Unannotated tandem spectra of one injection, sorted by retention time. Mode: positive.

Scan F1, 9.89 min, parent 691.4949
strong (>30%): 691.496
weak (<5%): 689.453

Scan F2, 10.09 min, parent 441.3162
strong (>30%): 441.316
medium (5-30%): 188.126
weak (<5%): 119.082 206.135

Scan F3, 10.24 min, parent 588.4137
strong (>30%): 587.411
medium (5-30%): 588.414
weak (<5%): 587.297 588.346

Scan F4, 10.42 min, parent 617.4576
strong (>30%): 617.459
weak (<5%): 615.457

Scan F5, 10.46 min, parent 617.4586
strong (>30%): 617.459

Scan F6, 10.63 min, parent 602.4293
strong (>30%): 135.043 602.426
medium (5-30%): 269.112 600.449

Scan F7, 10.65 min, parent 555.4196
strong (>30%): 555.419
medium (5-30%): 133.088

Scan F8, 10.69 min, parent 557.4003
strong (>30%): 557.402
weak (<5%): 555.422

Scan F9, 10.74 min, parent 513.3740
strong (>30%): 513.373

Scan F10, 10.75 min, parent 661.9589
strong (>30%): 133.087 144.077 166.087 177.110 178.110 188.099
medium (5-30%): 659.468

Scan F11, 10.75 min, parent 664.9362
strong (>30%): 664.935
medium (5-30%): 133.085 144.076 166.090 221.138 311.290

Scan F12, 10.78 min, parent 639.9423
strong (>30%): 133.084 144.076 166.088 177.112 210.115 333.186 375.201 377.211 419.214 421.241

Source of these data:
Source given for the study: Homo sapiens
MS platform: maXis
Health: no asthma
Material: child mattress dust
Data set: Mattress Dust
